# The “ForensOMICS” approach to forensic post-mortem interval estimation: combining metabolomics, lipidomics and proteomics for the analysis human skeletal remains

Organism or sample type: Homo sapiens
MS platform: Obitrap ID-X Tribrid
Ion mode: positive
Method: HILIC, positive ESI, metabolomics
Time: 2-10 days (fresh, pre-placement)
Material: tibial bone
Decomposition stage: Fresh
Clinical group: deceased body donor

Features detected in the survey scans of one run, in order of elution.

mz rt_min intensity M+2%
416.2847 7.79 7.4e4 -
118.0858 7.81 2.9e5 -
131.1173 7.81 1.3e5 -
285.1911 7.81 7.3e4 -
430.2645 7.84 5.8e4 -
288.1907 7.85 1.1e5 -
182.9844 7.85 8.2e4 -
611.3128 7.86 8.1e4 -
383.1920 7.87 9.0e4 -
230.1603 7.89 9.2e4 -
258.1802 7.89 8.5e4 -
345.1873 7.89 7.4e4 -
358.2075 7.89 6.6e4 -
313.1496 7.90 2.4e5 -
240.1334 7.90 1.2e5 -
296.1231 7.90 6.9e4 -
300.1543 7.90 5.9e4 -
335.1315 7.90 5.8e4 -
230.1855 7.91 3.0e5 -
200.1387 7.91 6.2e4 -
212.1386 7.91 3.0e5 -
395.0467 7.94 9.4e4 -
287.0430 7.95 2.9e5 -
336.0520 7.95 2.7e5 -
283.0489 7.95 2.6e5 -
717.0584 7.95 2.5e5 37
709.0703 7.95 2.2e5 -
342.0434 7.95 2.0e5 -
444.0556 7.95 1.9e5 -
552.0582 7.95 1.7e5 -
554.0553 7.95 1.6e5 31
391.0529 7.95 1.6e5 -
177.0428 7.95 1.6e5 -
499.0556 7.95 1.5e5 -
393.0499 7.95 1.5e5 -
448.0497 7.95 1.3e5 -
553.0567 7.95 1.3e5 -
497.0586 7.95 1.2e5 -
501.0527 7.95 1.1e5 -
872.0729 7.95 1.0e5 93
551.0599 7.95 8.9e4 -
289.0400 7.95 8.8e4 -
550.0612 7.95 7.2e4 -
876.0672 7.95 7.0e4 38
389.0559 7.95 6.8e4 -
605.0612 7.95 5.9e4 79
450.0467 7.95 5.6e4 -
503.0497 7.95 5.5e4 -
446.0525 7.96 2.3e5 -
179.0399 7.96 1.6e5 -
442.0585 7.96 7.1e4 -
232.0429 7.96 5.7e4 -
157.1078 7.99 1.8e5 -
174.9561 8.01 7.5e4 -
145.0966 8.03 4.1e5 -
118.0858 8.03 4.0e5 -
432.2793 8.03 2.4e5 -
139.9874 8.03 2.0e5 -
182.9845 8.03 2.0e5 -
527.4011 8.03 1.9e5 -
194.1169 8.03 1.4e5 -
132.1013 8.03 1.3e5 -
129.1018 8.03 9.7e4 -
229.1539 8.03 9.3e4 -
328.2320 8.03 9.1e4 -
948.7166 8.03 8.5e4 -
141.9828 8.03 8.4e4 -
113.9632 8.03 8.2e4 -
792.5607 8.03 8.0e4 -
552.6846 8.03 7.8e4 -
505.8896 8.03 7.8e4 -
857.5961 8.03 7.7e4 -
416.2849 8.03 7.6e4 -
159.9686 8.03 7.5e4 -
372.2590 8.03 7.3e4 -
172.9557 8.03 7.1e4 -
304.2989 8.03 6.6e4 -
592.7528 8.03 6.4e4 -
522.9997 8.03 6.3e4 -
245.1851 8.03 6.3e4 -
775.4824 8.03 6.2e4 -
284.2058 8.03 5.9e4 -
836.5873 8.03 5.7e4 -
140.0813 8.04 2.3e5 -
123.0548 8.04 1.8e5 -
216.1699 8.06 5.8e4 -
297.1314 8.07 1.9e5 -
112.8952 8.07 1.7e5 -
696.3658 8.07 6.5e4 -
126.0545 8.08 2.0e5 -
264.8436 8.08 7.8e4 -
448.1582 8.08 5.6e4 -
274.8723 8.09 2.1e5 -
280.8174 8.09 1.2e5 -
282.8150 8.09 6.4e4 -
358.8339 8.10 6.6e4 -
313.8513 8.11 2.1e5 -
442.7950 8.11 1.3e5 -
532.7007 8.11 9.0e4 -
534.6985 8.11 8.1e4 -
208.0129 8.11 6.3e4 -
780.6370 8.11 5.9e4 -
254.1602 8.12 3.5e5 -
626.6906 8.12 3.1e5 62
124.9221 8.12 1.4e5 -
354.8156 8.12 8.3e4 -
661.8026 8.12 7.6e4 -
696.6764 8.12 5.8e4 -
794.6125 8.13 2.9e5 -
796.6109 8.13 2.0e5 -
173.4612 8.13 1.9e5 -
409.9199 8.13 1.7e5 31
374.8081 8.13 1.2e5 -
546.7261 8.13 1.2e5 -
422.1429 8.13 9.4e4 -
882.5704 8.13 8.8e4 -
133.1047 8.13 8.2e4 -
270.8542 8.13 8.1e4 -
397.8130 8.13 7.9e4 -
384.1872 8.13 7.7e4 -
183.0523 8.13 7.5e4 -
790.4731 8.13 6.6e4 -
768.9621 8.13 6.3e4 -
577.8415 8.13 5.6e4 56
710.6515 8.14 2.9e5 72
962.5342 8.14 1.5e5 105
146.1048 8.14 7.4e4 -
798.6094 8.14 7.3e4 -
212.0789 8.14 6.5e4 -
714.6488 8.14 6.4e4 -
966.5315 8.14 5.6e4 -
878.5733 8.15 2.2e5 87
862.5994 8.16 8.1e4 -
864.5979 8.16 5.9e4 -
946.5606 8.16 5.8e4 -
694.6777 8.17 1.1e5 -
610.7164 8.17 1.0e5 -
778.6384 8.17 8.7e4 -
268.1049 8.17 8.0e4 -
481.7739 8.17 6.0e4 -
188.0699 8.18 2.6e5 -
497.2347 8.18 2.4e5 -
409.1827 8.18 2.3e5 -
526.7557 8.18 1.9e5 -
321.1300 8.18 1.8e5 -
205.0964 8.18 1.7e5 -
541.2605 8.18 1.7e5 -
702.4213 8.18 1.3e5 -
585.2868 8.18 1.2e5 -
281.0079 8.18 1.1e5 -
277.1038 8.18 1.0e5 -
233.0777 8.18 1.0e5 -
581.8912 8.18 9.6e4 -
746.4479 8.18 9.5e4 -
647.9308 8.18 9.3e4 -
680.4084 8.18 9.3e4 -
614.3691 8.18 9.1e4 -
603.9050 8.18 8.5e4 -
658.3956 8.18 8.5e4 -
528.7540 8.18 8.0e4 -
629.3123 8.18 7.9e4 -
724.4347 8.18 7.7e4 -
713.9703 8.18 7.7e4 -
636.3826 8.18 7.3e4 -
519.1948 8.18 7.2e4 -
768.4601 8.18 7.2e4 -
192.1376 8.18 7.1e4 -
673.3382 8.18 6.9e4 -
717.3638 8.18 6.8e4 -
622.3664 8.18 6.6e4 -
625.9177 8.18 6.5e4 -
394.1844 8.18 6.3e4 -
736.4845 8.18 6.3e4 -
371.2280 8.18 5.9e4 -
633.9152 8.18 5.6e4 -
691.9571 8.19 6.9e4 -
190.9113 8.20 6.1e4 -
280.1048 8.21 2.8e5 -
735.9831 8.21 6.3e4 -
453.2087 8.22 2.6e5 -
365.1568 8.22 2.2e5 -
368.1690 8.22 1.0e5 -
757.9957 8.22 8.7e4 -
669.9441 8.22 8.6e4 -
307.1157 8.22 6.9e4 -
455.2240 8.22 6.1e4 -
626.4198 8.22 6.0e4 -
824.0347 8.22 5.6e4 -
297.1314 8.24 1.0e5 -
327.1055 8.24 7.5e4 -
364.1972 8.24 5.8e4 -
186.1118 8.25 3.1e5 -
410.2027 8.25 1.9e5 -
711.5031 8.25 1.2e5 -
247.1279 8.25 1.2e5 -
230.1602 8.25 1.1e5 -
726.5220 8.25 1.0e5 -
448.1584 8.25 9.2e4 -
667.9787 8.25 8.5e4 -
621.3912 8.25 7.6e4 -
